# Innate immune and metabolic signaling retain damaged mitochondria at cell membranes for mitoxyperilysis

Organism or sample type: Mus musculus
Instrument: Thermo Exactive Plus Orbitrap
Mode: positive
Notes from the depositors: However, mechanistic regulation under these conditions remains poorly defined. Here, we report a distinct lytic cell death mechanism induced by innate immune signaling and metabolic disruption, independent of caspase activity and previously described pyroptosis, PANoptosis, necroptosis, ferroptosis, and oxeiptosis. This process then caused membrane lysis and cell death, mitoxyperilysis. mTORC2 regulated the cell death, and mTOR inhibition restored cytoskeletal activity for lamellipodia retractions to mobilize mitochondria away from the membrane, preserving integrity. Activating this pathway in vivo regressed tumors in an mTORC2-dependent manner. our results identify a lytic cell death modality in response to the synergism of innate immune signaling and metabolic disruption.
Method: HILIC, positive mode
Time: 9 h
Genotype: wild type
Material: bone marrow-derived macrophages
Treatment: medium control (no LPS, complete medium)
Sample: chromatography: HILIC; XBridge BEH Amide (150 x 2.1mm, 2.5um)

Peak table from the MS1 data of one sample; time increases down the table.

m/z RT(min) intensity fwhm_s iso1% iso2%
169.170 10.90 5.5e5 73 - -
214.334 10.90 5.2e5 7 - -
329.159 10.90 4.9e5 287 - -
371.315 10.90 3.5e5 316 - -
631.565 10.90 3.4e5 16 64 -
340.393 10.90 3.4e5 18 - -
563.539 10.90 3.3e5 11 - -
881.510 10.90 3.2e5 25 - -
245.189 10.90 2.9e5 304 - -
589.518 10.90 2.7e5 9 - -
346.309 10.90 2.6e5 9 - -
510.355 10.94 2.8e6 9 - -
575.502 10.94 1.7e6 11 35 -
544.337 10.94 1.2e6 9 22 -
815.697 10.94 7.1e5 35 69 -
85.101 10.94 5.3e5 23 - -
256.299 10.94 5.0e5 21 - -
835.529 10.94 4.4e5 16 - -
852.555 10.94 4.2e5 9 - -
324.295 10.94 3.6e5 16 - -
857.511 10.94 3.3e5 11 - -
344.214 10.94 2.8e5 57 - -
164.139 10.94 2.7e5 23 - -
259.205 10.94 2.4e5 306 - -
214.286 10.94 2.3e5 16 - -
215.250 10.98 2.4e6 16 14 -
605.550 10.98 2.1e6 21 50 -
510.391 10.98 2.0e6 9 22 -
555.363 10.98 1.9e6 14 30 -
812.539 10.98 1.2e6 87 43 -
859.527 10.98 1.1e6 14 42 -
837.544 10.98 1.0e6 16 48 -
72.081 10.98 9.2e5 18 - -
549.487 10.98 9.1e5 11 30 -
353.116 10.98 8.8e5 78 20 -
322.297 10.98 8.4e5 18 - -
520.339 10.98 7.8e5 9 23 -
508.339 10.98 7.6e5 11 - -
854.572 10.98 6.5e5 11 50 -
734.495 10.98 5.9e5 45 44 -
591.534 10.98 2.9e5 14 - -
170.190 10.98 2.3e5 16 - -
337.333 11.01 2.0e6 18 19 35
308.282 11.01 1.5e6 16 19 43
763.528 11.01 1.1e6 76 28 -
477.490 11.01 9.6e5 14 29 29
187.126 11.01 6.5e5 390 - -
449.459 11.01 4.6e5 12 - -
191.143 11.01 3.8e5 19 - -
229.266 11.01 3.5e5 23 - -
102.099 11.01 2.5e5 123 - -
504.305 11.05 3.1e6 9 - -
488.300 11.05 1.1e6 9 31 -
161.117 11.05 7.6e5 392 - -
526.287 11.05 7.0e5 7 - -
423.430 11.05 4.0e5 12 - -
394.266 11.05 4.0e5 9 - -
212.237 11.05 3.0e5 18 - -
311.105 11.05 2.8e5 21 - -
551.503 11.05 2.7e5 14 - -
155.154 11.09 1.7e6 121 9 -
141.138 11.09 1.6e6 78 10 -
198.160 11.09 8.5e5 54 - -
502.290 11.09 7.1e5 14 - -
316.211 11.09 6.6e5 16 - -
294.266 11.09 4.7e5 19 - -
184.170 11.09 4.2e5 35 - -
128.118 11.09 4.1e5 45 - -
516.305 11.09 3.2e5 14 - -
362.173 11.09 2.9e5 12 - -
135.080 11.09 2.8e5 19 - -
300.198 11.09 2.7e5 19 - -
309.302 11.13 1.3e6 19 18 28
480.344 11.13 7.6e5 12 - -
127.123 11.13 6.7e5 128 - -
395.399 11.13 3.9e5 19 - -
314.232 11.13 3.0e5 16 - -
246.160 11.13 2.8e5 21 - -
466.328 11.17 2.2e6 9 23 -
124.087 11.17 1.3e6 22 - -
270.315 11.17 1.2e6 14 18 -
144.065 11.17 1.2e6 26 - -
161.092 11.17 5.5e5 12 - -
468.344 11.17 4.0e5 9 - -
210.185 11.17 3.2e5 21 - -
167.093 11.21 2.2e6 26 8 -
464.313 11.21 2.1e6 10 22 -
476.274 11.21 9.4e5 10 - -
430.960 11.21 7.0e5 14 87 -
323.471 11.21 6.6e5 12 35 -
645.935 11.21 4.6e5 14 97 -
490.290 11.21 3.4e5 9 - -
467.195 11.21 2.7e5 10 - -
309.111 11.25 1.7e6 10 - -
415.211 11.25 1.4e6 14 27 -
286.201 11.25 6.0e5 14 - -
323.722 11.25 5.8e5 12 - -
432.237 11.25 5.3e5 21 - -
546.353 11.25 4.7e5 10 - -
382.200 11.25 3.7e5 14 - -
274.273 11.25 3.3e5 12 - -
258.979 11.25 3.0e5 14 - -
430.388 11.25 2.4e5 14 - -
363.288 11.29 1.2e6 12 31 -
460.279 11.29 8.3e5 10 - -
473.264 11.29 7.9e5 24 31 -
243.182 11.29 5.9e5 24 29 -
460.269 11.29 5.4e5 21 - -
147.076 11.29 3.5e5 21 - -
144.121 11.29 2.6e5 99 - -
402.357 11.29 2.3e5 14 - -
137.046 11.33 9.6e5 31 - -
510.355 11.33 7.2e5 7 - -
365.304 11.33 2.6e5 10 - -
361.273 11.37 2.1e6 12 27 -
508.375 11.37 1.4e6 10 - -
518.321 11.37 1.2e6 10 - -
621.300 11.37 1.1e6 12 27 -
192.069 11.37 7.3e5 12 - -
643.283 11.37 6.6e5 10 - -
137.107 11.37 3.7e5 55 - -
168.126 11.37 3.3e5 68 - -
494.323 11.41 1.7e6 10 23 -
599.318 11.41 6.8e5 10 - -
240.090 11.41 5.1e5 17 - -
482.360 11.45 3.1e6 10 - -
194.154 11.45 1.3e6 12 14 -
284.294 11.45 1.1e6 12 21 -
186.221 11.45 8.5e5 12 - -
252.268 11.45 7.6e5 10 - -
504.305 11.45 7.4e5 10 - -
336.567 11.45 7.3e5 12 58 -
504.348 11.45 5.8e5 12 57 -
298.273 11.45 3.8e5 12 - -
258.278 11.45 3.7e5 26 - -
399.143 11.45 3.0e5 12 - -
337.273 11.45 3.0e5 12 - -
252.677 11.45 2.9e5 12 - -
252.928 11.45 2.3e5 10 - -
526.313 11.49 2.0e6 24 23 -
480.308 11.49 1.4e6 10 - -
548.295 11.49 4.2e5 22 - -
394.196 11.49 3.3e5 12 - -
468.308 11.53 3.3e6 10 22 -
272.294 11.53 3.1e5 10 - -
313.273 11.53 2.7e5 19 - -
454.292 11.57 2.3e6 10 24 -
228.232 11.57 2.3e6 10 14 -
130.086 11.57 2.1e6 43 6 -
324.263 11.57 8.6e5 10 - -
169.133 11.57 7.4e5 12 - -
286.273 11.57 5.8e5 12 - -
267.206 11.57 3.8e5 10 - -
192.051 11.57 3.5e5 43 - -
272.258 11.57 3.2e5 10 - -
311.257 11.57 3.0e5 14 - -
254.247 11.57 2.9e5 10 - -
151.061 11.61 4.3e5 29 - -
323.471 11.61 3.9e5 10 - -
431.294 11.61 3.2e5 14 46 -
180.138 11.61 2.6e5 10 - -
381.187 11.65 3.1e6 12 18 -
623.315 11.65 2.6e6 12 30 -
601.334 11.65 2.3e6 12 28 -
415.210 11.65 1.9e6 10 22 -
341.304 11.65 1.3e6 12 23 -
309.111 11.65 1.2e6 10 - -
473.264 11.65 1.1e6 10 33 -
488.300 11.65 1.1e6 12 30 -
584.427 11.65 7.8e5 10 - -
432.237 11.65 7.5e5 10 - -
460.268 11.65 6.3e5 12 - -
182.190 11.65 5.7e5 12 - -
645.297 11.65 5.1e5 12 - -
663.452 11.65 4.9e5 10 45 -
721.504 11.65 3.2e5 9 - -
736.540 11.65 3.1e5 10 - -
217.154 11.65 3.0e5 36 - -
599.318 11.69 1.3e6 9 31 -
621.299 11.69 1.2e6 14 27 -
244.226 11.69 1.1e6 14 19 -
316.211 11.69 5.8e5 12 - -
230.247 11.69 5.1e5 19 - -
86.096 11.69 3.9e5 14 - -
137.002 11.69 3.1e5 10 - -
498.282 11.69 2.3e5 14 - -
247.093 11.69 2.2e5 86 - -
587.354 11.73 8.2e5 12 30 -
119.035 11.73 6.7e5 10 - -
297.289 11.73 3.3e5 12 - -
242.174 11.73 3.1e5 12 - -
456.125 11.73 2.7e5 14 - -
338.279 11.77 1.5e6 10 - -
183.149 11.77 1.4e6 105 12 -
556.396 11.77 1.1e6 10 - -
281.221 11.77 1.1e6 10 - -
137.088 11.77 7.6e5 21 - -
362.758 11.77 7.4e5 10 50 -
205.154 11.77 7.3e5 10 - -
111.055 11.77 5.9e5 83 - -
313.154 11.77 3.2e5 21 - -
226.180 11.81 2.7e6 9 - -
585.338 11.81 6.8e5 14 34 -
336.567 11.81 6.1e5 12 56 -
504.347 11.81 6.0e5 14 65 -
190.159 11.81 4.2e5 10 - -
137.063 11.81 3.4e5 19 - -
555.291 11.85 1.2e6 12 22 -
184.144 11.85 1.2e6 69 9 -
137.003 11.85 7.4e5 12 - -
73.076 11.85 4.4e5 95 - -
595.284 11.85 4.1e5 12 - -
573.302 11.85 3.8e5 12 - -
106.086 11.89 1.6e6 12 - -
142.123 11.89 1.4e6 617 - -
119.035 11.89 8.5e5 9 - -
184.169 11.89 5.0e5 12 - -
128.107 11.89 4.0e5 12 - -
174.149 11.89 3.1e5 7 - -
210.135 11.93 1.6e6 24 14 -
318.299 11.93 5.7e5 12 - -
110.035 11.93 5.1e5 21 - -
559.323 11.93 5.1e5 14 - -
341.294 11.93 2.8e5 9 - -
295.065 11.93 2.5e5 19 - -
159.028 11.97 3.3e6 21 5 -
195.099 11.97 1.6e6 24 - -
273.083 11.97 1.1e6 19 12 -
86.060 11.97 6.8e5 14 - -
137.003 11.97 6.2e5 21 - -
129.102 11.97 5.8e5 90 - -
90.063 11.97 4.9e5 242 - -
196.169 11.97 4.7e5 9 - -
208.169 11.97 4.2e5 12 - -
146.081 11.97 3.3e5 14 - -
253.190 11.97 3.0e5 12 - -
213.075 11.97 2.5e5 318 - -
846.475 11.97 2.4e5 84 - -
136.038 11.97 2.2e5 19 - -
155.974 12.00 2.8e6 21 5 -
404.141 12.00 1.6e6 9 - -
419.315 12.00 1.4e6 378 - -
267.058 12.00 6.2e5 26 - -
173.985 12.00 4.3e5 21 - -
556.396 12.00 4.1e5 7 - -
133.927 12.00 3.4e5 26 - -
157.013 12.00 3.2e5 335 - -
113.964 12.00 2.9e5 26 - -
114.038 12.00 2.8e5 26 - -
189.888 12.00 2.2e5 14 - -
285.216 12.04 2.6e6 9 16 -
250.104 12.04 2.0e6 9 - -
245.076 12.04 8.6e5 26 13 -
144.065 12.04 6.7e5 17 - -
204.196 12.04 6.4e5 7 - -
161.092 12.04 5.9e5 17 - -
266.088 12.04 3.3e5 21 - -
399.143 12.04 2.9e5 9 - -
367.171 12.08 1.6e6 12 14 -
269.185 12.08 1.1e6 9 - -
155.118 12.08 4.4e5 105 - -
284.098 12.08 3.2e5 19 - -
226.191 12.08 3.1e5 16 - -
142.159 12.12 3.1e6 12 - -
98.512 12.12 1.9e6 16 - -
140.143 12.12 1.9e6 9 - -
206.084 12.12 1.6e6 60 8 5
197.001 12.12 1.3e6 21 - -
172.956 12.12 1.3e6 16 - -
110.020 12.12 1.2e6 16 - -
236.095 12.12 1.2e6 127 12 -
274.091 12.12 9.5e5 12 16 -
213.159 12.12 9.5e5 12 - -
131.930 12.12 8.7e5 21 - -
279.169 12.12 6.5e5 19 - -
700.569 12.12 6.3e5 12 41 -
292.102 12.12 4.5e5 14 - -
174.953 12.12 4.3e5 16 - -
89.507 12.12 4.0e5 16 - -
290.123 12.12 3.6e5 28 - -
682.558 12.12 3.3e5 12 - -
588.353 12.12 2.6e5 12 - -
520.508 12.12 2.4e5 12 - -
164.139 12.12 2.3e5 38 - -
381.187 12.16 2.1e6 12 21 -
229.158 12.16 3.6e5 299 - -
101.060 12.16 3.0e5 12 - -
201.160 12.16 2.4e5 12 - -
258.108 12.16 2.2e5 24 - -
473.264 12.20 3.2e6 9 - -
101.096 12.20 2.8e6 383 - -
202.180 12.20 1.7e6 9 - -
362.758 12.20 9.2e5 12 42 -
112.050 12.20 6.0e5 28 - -
119.085 12.20 5.1e5 9 - -
267.988 12.20 2.5e5 17 - -
227.125 12.24 2.2e6 17 9 -
172.119 12.24 9.9e5 14 - -
343.005 12.24 9.1e5 114 - -
115.063 12.24 8.9e5 21 - -
247.144 12.24 4.4e5 21 - -
181.163 12.24 4.4e5 376 - -
137.060 12.24 3.0e5 35 - -
346.999 12.24 2.9e5 112 - -
178.053 12.24 2.2e5 76 - -
187.155 12.24 2.2e5 17 - -
345.002 12.28 7.1e5 107 - -
239.175 12.28 6.4e5 7 - -
341.008 12.28 4.4e5 114 - -
116.143 12.28 4.0e5 19 - -
115.050 12.28 2.6e5 31 - -
290.002 12.28 2.3e5 103 - -
302.195 12.32 5.8e5 10 - -
243.170 12.32 2.2e5 12 - -
115.123 12.36 1.0e6 19 - -
524.298 12.36 4.6e5 22 27 -
226.082 12.36 3.5e5 26 - -
332.242 12.36 2.9e5 12 - -
334.294 12.36 2.8e5 10 - -
414.332 12.36 2.2e5 17 - -
215.175 12.40 3.2e5 15 - -
183.996 12.40 2.7e5 114 - -
316.284 12.40 2.6e5 10 - -
195.114 12.40 2.3e5 55 - -
164.056 12.44 3.9e5 36 - -
526.313 12.48 2.5e6 17 25 4
363.288 12.48 1.2e6 10 23 -
548.296 12.48 3.6e5 15 - -
227.175 12.48 2.7e5 15 - -
582.233 12.48 2.4e5 19 - -
361.273 12.56 2.5e6 10 - -
621.301 12.56 8.9e5 10 29 -
166.072 12.56 7.6e5 19 - -
221.169 12.56 4.3e5 10 - -
102.128 12.60 2.4e6 17 7 -
154.044 12.60 5.4e5 22 - -
90.063 12.60 4.2e5 31 - -
97.076 12.64 2.8e5 12 - -
498.282 12.64 2.3e5 17 - -
202.107 12.68 2.4e6 22 8 -
367.171 12.68 1.6e6 14 18 -
116.045 12.68 1.3e6 22 - -
242.099 12.68 1.1e6 24 - -
184.097 12.68 8.7e5 24 - -
281.116 12.68 7.1e5 26 15 -
90.055 12.68 3.8e5 22 - -
136.022 12.68 3.6e5 383 - -
337.273 12.68 2.9e5 12 - -
179.131 12.68 2.6e5 48 - -
601.334 12.72 2.7e6 10 - -
159.051 12.72 2.6e6 22 - -
260.185 12.72 1.4e6 12 11 -
623.315 12.72 1.3e6 10 - -
341.304 12.72 1.2e6 10 - -
88.112 12.72 8.5e5 12 - -
280.214 12.72 8.2e5 10 - -
181.033 12.72 3.9e5 22 - -
298.114 12.72 2.6e5 29 - -
391.175 12.72 2.2e5 7 - -
61.040 12.72 2.2e5 24 - -
172.146 12.76 3.0e6 10 8 -
136.112 12.76 1.7e6 10 - -
153.139 12.76 1.5e6 12 - -
587.354 12.76 7.0e5 12 36 -
152.057 12.76 5.7e5 24 - -
122.096 12.76 5.5e5 14 - -
96.081 12.76 4.1e5 10 - -
467.195 12.76 3.1e5 10 - -
126.066 12.76 3.1e5 26 - -
313.273 12.76 2.4e5 22 - -
581.307 12.80 2.6e6 10 30 -
173.985 12.80 1.8e6 12 - -
173.165 12.80 1.7e6 12 - -
174.953 12.80 1.7e6 12 - -
113.964 12.80 1.5e6 12 - -
89.507 12.80 1.3e6 12 - -
199.001 12.80 1.3e6 14 - -
133.927 12.80 1.1e6 14 - -
184.933 12.80 1.1e6 14 - -
599.318 12.80 9.5e5 10 31 -
174.956 12.80 7.9e5 14 - -
186.930 12.80 6.7e5 14 - -
153.979 12.80 6.2e5 12 - -
87.004 12.80 6.1e5 12 - -
99.512 12.80 6.1e5 12 - -
253.028 12.80 6.0e5 14 - -
132.102 12.80 5.9e5 14 - -
149.940 12.80 5.8e5 14 - -
200.996 12.80 5.7e5 12 - -
133.930 12.80 5.4e5 17 - -
97.514 12.80 5.4e5 19 - -
154.990 12.80 4.9e5 14 - -
159.970 12.80 4.9e5 17 - -
111.020 12.80 4.5e5 14 - -
77.999 12.80 4.3e5 12 - -
99.014 12.80 4.2e5 12 - -
189.888 12.80 4.1e5 19 - -
198.907 12.80 3.9e5 12 - -
64.016 12.80 3.4e5 10 - -
154.977 12.80 3.4e5 14 - -
